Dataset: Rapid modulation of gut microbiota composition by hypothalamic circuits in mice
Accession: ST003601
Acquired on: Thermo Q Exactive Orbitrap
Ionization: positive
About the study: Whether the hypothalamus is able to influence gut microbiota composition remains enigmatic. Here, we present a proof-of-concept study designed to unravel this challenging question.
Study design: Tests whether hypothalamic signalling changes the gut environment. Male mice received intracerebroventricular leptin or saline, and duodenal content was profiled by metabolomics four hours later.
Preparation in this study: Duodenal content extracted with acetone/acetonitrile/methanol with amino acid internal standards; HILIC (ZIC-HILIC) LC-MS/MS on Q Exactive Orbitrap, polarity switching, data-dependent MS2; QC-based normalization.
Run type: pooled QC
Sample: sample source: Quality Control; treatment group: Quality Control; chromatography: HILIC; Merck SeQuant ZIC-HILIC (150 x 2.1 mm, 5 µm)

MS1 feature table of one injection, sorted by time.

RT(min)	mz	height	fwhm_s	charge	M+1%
18.64	246.1557	2.3e5	13	-	-
18.64	284.1325	9.5e4	13	-	-
18.64	155.0814	5.8e4	100	-	-
18.64	388.3049	3.4e4	38	-	-
18.64	426.3205	3.0e4	251	-	-
18.64	208.1190	2.9e4	113	-	-
18.64	572.2409	2.8e4	16	-	-
18.64	295.2262	2.7e4	54	-	-
18.69	130.1590	1.1e6	29	-	-
18.69	76.0393	1.1e6	45	-	-
18.69	141.1134	5.6e5	45	-	-
18.69	206.1518	2.2e5	19	2	20
18.69	154.0722	4.7e4	58	-	-
18.69	132.1070	4.0e4	36	-	-
18.69	138.1156	2.8e4	70	-	-
18.75	218.1497	2.2e5	13	-	-
18.75	261.1554	1.2e5	16	-	-
18.75	335.1921	3.5e4	13	-	-
18.80	275.1710	9.6e4	16	-	-
18.91	526.3605	4.7e4	23	2	40
18.91	522.5148	3.2e4	148	-	-
18.96	144.9821	1.2e6	29	-	-
18.96	141.1134	4.8e5	36	-	-
18.96	234.1445	3.9e5	13	-	-
18.96	256.1264	1.0e5	13	-	-
18.96	130.1338	9.3e4	16	-	-
18.96	610.5399	4.8e4	338	-	-
19.02	153.1021	3.4e4	94	-	-
19.02	234.9563	2.8e4	203	-	-
19.02	170.1287	2.7e4	13	-	-
19.07	156.1494	7.9e4	16	-	-
19.07	110.0545	3.0e4	627	-	-
19.12	95.0634	2.7e4	36	-	-
19.18	156.1131	3.5e4	33	-	-
19.23	72.0808	3.5e5	171	-	-
19.23	114.0629	1.5e5	65	-	-
19.23	81.0417	8.7e4	13	-	-
19.23	97.0396	7.9e4	858	-	-
19.23	109.0760	7.8e4	20	-	-
19.23	137.0709	5.2e4	287	-	-
19.23	635.5423	3.4e4	258	-	-
19.29	130.1590	1.2e6	33	-	-
19.29	88.0757	1.1e6	49	-	-
19.29	520.5086	3.7e5	437	-	-
19.29	114.0623	1.9e5	110	-	-
19.29	80.9479	1.2e5	200	-	-
19.29	81.0424	1.1e5	71	-	-
19.29	83.0396	1.1e5	71	-	-
19.29	190.9791	3.6e4	16	-	-
19.29	95.0572	3.2e4	174	-	-
19.29	395.7153	2.8e4	16	-	-
19.29	425.3365	2.7e4	71	-	-
19.34	83.0578	3.6e5	52	-	-
19.34	140.0705	4.1e4	479	-	-
19.40	144.1495	9.1e4	13	-	-
19.40	117.1385	3.4e4	23	-	-
19.40	151.0865	3.2e4	505	-	-
19.45	95.0634	3.6e4	61	-	-
19.45	114.0739	3.5e4	106	-	-
19.45	170.1174	3.5e4	302	-	-
19.45	143.1542	2.9e4	19	-	-
19.51	171.1491	4.9e5	733	-	-
19.51	96.9217	2.9e4	177	-	-
19.56	161.1647	7.5e4	16	-	-
19.56	246.1809	3.2e4	13	-	-
19.61	124.0757	1.0e5	383	-	-
19.61	250.9026	4.6e4	81	-	-
19.61	114.0345	4.5e4	71	-	-
19.61	83.0674	3.3e4	51	-	-
19.61	267.9623	3.3e4	174	-	-
19.61	183.9745	3.2e4	58	-	-
19.61	164.9299	2.8e4	145	-	-
19.66	88.0757	1.2e6	19	-	-
19.66	141.1134	5.2e5	19	-	-
19.66	142.9480	1.1e5	197	-	-
19.66	208.9182	8.4e4	91	-	-
19.66	108.0575	7.3e4	411	-	-
19.66	306.2787	7.1e4	309	-	-
19.66	277.9216	4.6e4	87	-	-
19.66	126.0913	4.3e4	698	-	-
19.66	209.0919	3.5e4	232	-	-
19.66	267.1715	3.0e4	139	-	-
19.66	202.1549	3.0e4	204	-	-
19.66	156.1018	2.9e4	322	-	-
19.66	204.1341	2.7e4	16	-	-
19.72	634.5400	7.0e4	194	-	-
19.72	227.9253	4.7e4	81	-	-
19.72	122.0600	4.5e4	444	-	-
19.72	638.5709	4.3e4	325	-	-
19.72	195.0054	3.9e4	242	-	-
19.77	96.0573	3.4e4	84	-	-
19.77	167.9224	3.3e4	97	-	-
19.82	131.1291	1.1e6	16	1	5
19.82	82.0481	5.7e5	100	-	-
19.82	141.1134	5.3e5	19	-	-
19.82	79.9897	5.3e5	52	-	-
19.82	96.0443	1.9e5	505	-	-
19.82	165.9254	9.3e4	110	-	-
19.82	172.1524	5.6e4	451	-	-
19.82	95.0635	3.6e4	19	-	-
19.82	132.9871	3.6e4	293	-	-
19.82	230.1860	3.3e4	184	-	-
19.82	230.9147	3.3e4	107	-	-
19.82	112.0393	2.8e4	23	-	-
19.88	192.9443	2.1e5	94	-	-
19.88	158.1539	4.5e4	550	-	-
19.88	100.0505	3.3e4	297	-	-
19.88	662.5699	3.0e4	177	-	-
19.88	293.8953	2.8e4	61	-	-
19.93	291.0324	2.7e4	87	-	-
19.99	88.0756	1.2e6	23	-	-
19.99	116.0705	8.9e5	165	-	-
19.99	60.0810	3.1e5	315	-	-
19.99	282.2787	4.4e4	473	-	-
19.99	161.1284	3.6e4	16	-	-
19.99	181.8992	3.6e4	81	-	-
19.99	216.0064	3.0e4	39	-	-
19.99	195.9934	2.9e4	181	-	-
19.99	639.5734	2.9e4	19	-	-
20.04	130.1590	1.4e6	68	-	-
20.04	79.9897	5.0e5	16	-	-
20.04	83.0805	1.3e5	52	-	-
20.04	113.0840	8.8e4	13	-	-
20.04	136.0869	6.6e4	19	-	-
20.04	134.0690	6.5e4	16	-	-
20.04	154.0610	2.8e4	332	-	-
20.04	158.9219	2.8e4	87	-	-
20.09	188.1756	7.3e5	19	1	10
20.09	103.1229	1.0e5	16	-	-
20.09	124.0392	3.2e4	97	-	-
20.09	112.0912	3.2e4	16	-	-
20.20	82.0527	5.5e4	348	-	-
20.26	76.0393	3.9e5	48	-	-
20.26	202.1436	3.6e4	419	-	-
20.31	141.1134	4.7e5	23	-	-
20.36	181.9881	1.5e5	26	-	-
20.36	196.0038	3.2e4	32	-	-
20.42	159.1491	1.7e5	19	-	-
20.47	142.0974	6.3e4	22	-	-
20.47	209.1381	2.9e4	45	-	-
20.52	227.0337	1.3e5	39	-	-
20.52	186.0072	7.3e4	35	-	-
20.52	139.0178	6.9e4	48	-	-
20.52	222.0547	5.8e4	32	-	-
20.52	244.0350	4.2e4	55	-	-
20.58	181.0283	5.9e5	45	1	6
20.58	79.9897	5.3e5	68	-	-
20.58	208.0392	5.0e5	35	1	9
20.58	84.0574	3.9e5	152	-	-
20.58	225.0293	3.6e5	51	1	7
20.58	193.9736	3.1e5	45	-	-
20.58	60.0810	2.8e5	103	-	-
20.58	129.1385	1.0e5	19	-	-
20.58	186.0185	9.8e4	58	-	-
20.58	122.5470	9.8e4	35	-	-
20.58	268.9802	9.7e4	71	-	-
20.58	210.9637	9.1e4	61	-	-
20.58	134.0633	8.5e4	403	-	-
20.58	296.9704	7.3e4	29	-	-
20.58	207.9892	6.6e4	45	-	-
20.58	251.9900	6.6e4	55	-	-
20.58	312.9425	6.3e4	51	-	-
20.58	171.0055	6.2e4	45	-	-
20.58	213.0181	5.9e4	32	-	-
20.58	313.9604	5.7e4	26	-	-
20.58	241.9612	5.3e4	71	-	-
20.58	203.0085	4.3e4	51	-	-
20.58	183.9448	3.1e4	58	-	-
20.58	323.9310	2.9e4	16	-	-
20.58	241.0493	2.7e4	45	-	-
20.63	88.0756	1.1e6	39	-	-
20.63	137.0457	8.7e5	64	-	-
20.63	102.0913	7.5e5	399	-	-
20.63	184.0028	2.7e5	51	-	-
20.63	125.9858	2.3e5	39	-	-
20.63	151.0964	2.2e5	502	-	-
20.63	102.0338	1.5e5	39	-	-
20.63	83.0810	1.2e5	35	-	-
20.63	220.9343	7.7e4	51	-	-
20.63	140.0015	6.4e4	42	-	-
20.63	237.9244	4.0e4	58	-	-
20.63	255.9437	3.3e4	26	-	-
20.63	222.9984	3.1e4	58	-	-
20.63	95.0634	2.7e4	29	-	-
20.63	329.9327	2.7e4	68	-	-
20.68	83.0690	2.7e4	81	-	-
20.85	83.0395	9.6e4	52	-	-
20.85	125.1073	6.8e4	383	-	-
20.85	155.0926	5.4e4	26	-	-
21.01	88.0756	1.2e6	19	-	-
21.01	141.1134	5.4e5	48	-	-
21.01	115.0695	4.6e5	45	-	-
21.01	136.1120	2.7e4	379	-	-
21.06	165.1021	2.8e4	566	-	-
21.11	297.1189	2.8e4	261	-	-
21.17	76.0393	3.8e5	45	-	-
21.17	194.1175	2.0e5	948	-	-
21.17	110.0600	1.3e5	454	-	-
21.17	89.0790	6.5e4	390	-	-
21.17	188.1280	2.7e4	409	-	-
